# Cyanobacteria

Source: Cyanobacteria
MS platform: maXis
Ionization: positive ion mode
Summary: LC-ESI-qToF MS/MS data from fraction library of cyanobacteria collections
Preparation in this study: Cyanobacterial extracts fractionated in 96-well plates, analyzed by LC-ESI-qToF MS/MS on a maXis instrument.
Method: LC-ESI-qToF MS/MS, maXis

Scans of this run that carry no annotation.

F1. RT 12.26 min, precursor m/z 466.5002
265.963 | 100
463.777 | 78
464.309 | 75
216.952 | 66
463.278 | 62
463.310 | 62
226.951 | 60
427.283 | 58
129.989 | 54
151.113 | 45
350.236 | 41
399.192 | 40
463.184 | 40
183.990 | 37
362.907 | 37
383.175 | 36
232.985 | 35
242.287 | 35

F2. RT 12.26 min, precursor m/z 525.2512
480.512 | 100
522.593 | 44
481.516 | 39
523.602 | 21
256.262 | 16
437.471 | 11
443.307 | 11
454.215 | 10
284.300 | 10
253.884 | 10
523.408 | 9
108.078 | 9
129.989 | 9
240.257 | 9
339.173 | 9
522.307 | 9
184.890 | 8
316.720 | 8

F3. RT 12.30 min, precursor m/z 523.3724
245.116 | 100
480.515 | 82
481.521 | 41
256.268 | 29
246.121 | 19
520.568 | 17
455.306 | 15
521.315 | 13
521.272 | 11
282.330 | 10
321.876 | 10
212.092 | 9
226.970 | 9
240.269 | 9
251.156 | 9
226.254 | 9
271.334 | 9
520.826 | 9

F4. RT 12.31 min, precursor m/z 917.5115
552.271 | 100
551.263 | 93
538.256 | 81
537.245 | 78
565.245 | 72
639.285 | 69
915.597 | 59
592.264 | 57
591.262 | 57
621.270 | 52
441.290 | 50
607.250 | 48
226.952 | 47
566.251 | 41
622.274 | 40
539.261 | 38
640.284 | 37
899.572 | 34

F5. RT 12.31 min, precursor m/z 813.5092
535.270 | 100
150.128 | 85
534.260 | 48
536.275 | 37
539.260 | 32
226.954 | 21
158.966 | 19
540.261 | 15
811.487 | 14
362.933 | 13
538.247 | 13
811.657 | 12
200.109 | 11
275.077 | 11
810.536 | 11
537.907 | 11
270.987 | 10
439.151 | 10

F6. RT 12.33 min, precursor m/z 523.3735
245.116 | 100
246.121 | 16
480.512 | 16
520.561 | 10
481.520 | 10
240.267 | 5
493.245 | 5
521.308 | 4
493.545 | 4
256.260 | 4
521.679 | 4
521.556 | 4
521.358 | 4
385.122 | 4
158.962 | 3
270.280 | 3
509.370 | 3
108.085 | 3

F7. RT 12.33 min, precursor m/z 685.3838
683.430 | 100
226.951 | 22
243.936 | 18
150.133 | 17
682.361 | 16
298.924 | 15
464.904 | 14
405.151 | 13
550.891 | 13
266.967 | 12
431.298 | 12
129.098 | 12
283.262 | 12
174.023 | 12
242.923 | 12
446.868 | 12
682.414 | 12
141.051 | 11

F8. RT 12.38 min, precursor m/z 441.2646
259.075 | 100
349.180 | 92
423.033 | 77
411.745 | 75
439.245 | 72
254.287 | 70
399.268 | 66
185.080 | 64
286.915 | 61
273.097 | 60
315.159 | 60
327.212 | 54
395.961 | 53
277.225 | 52
359.143 | 52
438.245 | 52
192.946 | 49
423.810 | 49

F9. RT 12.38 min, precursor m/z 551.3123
508.541 | 100
282.311 | 21
481.254 | 21
226.952 | 19
496.551 | 17
509.545 | 16
482.268 | 15
342.185 | 15
548.323 | 14
229.109 | 13
246.065 | 12
402.956 | 12
548.871 | 12
480.501 | 12
407.172 | 12
531.320 | 12
510.974 | 11
548.598 | 11

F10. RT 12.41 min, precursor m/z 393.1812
391.194 | 100
325.069 | 48
172.972 | 45
391.287 | 44
144.977 | 40
107.965 | 39
163.147 | 39
377.198 | 39
144.135 | 38
390.183 | 37
391.075 | 37
313.986 | 35

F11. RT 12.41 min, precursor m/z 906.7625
631.251 | 100
632.252 | 35
581.217 | 24
613.239 | 15
555.235 | 13
587.261 | 13
226.952 | 13
537.221 | 10
770.837 | 8
903.567 | 8
572.232 | 8
614.253 | 7
599.225 | 7
362.927 | 7
494.562 | 7
582.219 | 7
904.561 | 6
556.228 | 6

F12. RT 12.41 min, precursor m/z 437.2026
399.298 | 100
188.993 | 86
301.008 | 84
371.162 | 84
129.987 | 75
302.990 | 73
275.165 | 71
363.006 | 71
145.869 | 70
173.121 | 70
300.981 | 70
301.174 | 67
435.221 | 67
435.514 | 67
175.135 | 65
435.186 | 65
393.231 | 62
434.174 | 62

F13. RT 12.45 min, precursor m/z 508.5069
505.546 | 100
441.294 | 99
471.100 | 91
506.557 | 56
505.326 | 51
337.146 | 41
469.319 | 41
267.965 | 39
257.264 | 39
226.947 | 35
151.130 | 33
372.165 | 31
506.309 | 31
442.296 | 30
139.071 | 29
276.149 | 29
468.960 | 29
437.238 | 29

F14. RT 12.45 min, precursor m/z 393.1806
226.952 | 100
150.029 | 65
380.283 | 61
351.144 | 55
205.168 | 53
257.044 | 53
129.933 | 51
158.957 | 49
149.017 | 48
355.996 | 47
167.032 | 45
381.288 | 43
391.259 | 42
265.959 | 39
353.362 | 39
260.087 | 38

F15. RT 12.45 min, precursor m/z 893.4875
889.568 | 100
539.237 | 66
610.273 | 47
611.272 | 44
890.569 | 38
226.951 | 22
609.268 | 20
891.570 | 19
592.257 | 16
549.239 | 15
540.246 | 15
593.266 | 14
888.563 | 13
594.264 | 13
550.256 | 12
532.239 | 10
591.257 | 10
560.221 | 9

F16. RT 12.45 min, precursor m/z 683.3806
226.950 | 100
150.129 | 60
430.905 | 57
614.348 | 44
512.038 | 44
645.371 | 44
107.973 | 42
343.127 | 42
216.931 | 41
411.970 | 40
150.173 | 40
431.924 | 40
527.267 | 40
175.949 | 38
189.088 | 37
207.022 | 37
545.337 | 37
679.456 | 37

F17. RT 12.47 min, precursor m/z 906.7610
631.253 | 100
581.214 | 50
632.253 | 49
226.951 | 21
555.232 | 19
587.264 | 18
770.848 | 16
537.225 | 15
634.878 | 15
572.243 | 13
599.227 | 12
362.926 | 11
158.964 | 11
903.562 | 11
613.235 | 11
588.268 | 11
582.214 | 10
702.857 | 9

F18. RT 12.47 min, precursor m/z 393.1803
391.236 | 100
391.190 | 93
129.869 | 91
256.965 | 81
187.099 | 76
159.076 | 70
205.095 | 66
366.113 | 63
197.972 | 61
317.166 | 60
327.039 | 58
375.206 | 58
379.284 | 55
204.101 | 54
391.279 | 52

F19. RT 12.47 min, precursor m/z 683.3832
226.949 | 100
495.265 | 85
679.461 | 82
259.918 | 79
530.260 | 71
666.435 | 71
150.135 | 67
265.142 | 67
379.918 | 63
595.357 | 62
663.444 | 62
311.926 | 60
481.001 | 60
681.584 | 60
312.292 | 58
158.961 | 56
681.494 | 56
107.969 | 53

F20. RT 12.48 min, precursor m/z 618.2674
333.066 | 100
315.055 | 67
577.282 | 66
521.222 | 63
523.222 | 47
579.288 | 37
522.228 | 31
578.286 | 28
317.053 | 26
299.026 | 20
335.062 | 20
316.061 | 18
562.257 | 13
615.586 | 12
580.277 | 12
583.394 | 11
334.065 | 11
336.073 | 11

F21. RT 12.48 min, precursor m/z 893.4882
889.567 | 100
610.266 | 71
539.238 | 63
611.275 | 51
890.572 | 50
888.563 | 36
226.950 | 36
609.265 | 31
550.251 | 28
549.241 | 26
593.261 | 24
592.266 | 24
612.276 | 21
532.243 | 19
891.581 | 17
594.262 | 15
551.242 | 14
578.233 | 13

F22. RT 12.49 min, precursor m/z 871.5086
593.273 | 100
592.265 | 57
533.250 | 47
226.950 | 43
594.276 | 35
595.279 | 13
362.929 | 12
566.884 | 11
634.860 | 10
869.597 | 10
466.531 | 9
741.867 | 9
804.868 | 9
158.961 | 8
431.918 | 8
565.286 | 8
498.897 | 8
591.263 | 8

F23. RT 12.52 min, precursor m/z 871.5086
871.505 | 100
593.229 | 88
592.223 | 77
594.231 | 62
226.935 | 53
533.216 | 34
466.496 | 29
430.875 | 23
158.951 | 17
534.215 | 17
498.860 | 16
362.896 | 15
494.523 | 14
566.851 | 13
455.288 | 12
536.544 | 12
309.026 | 12
498.897 | 12
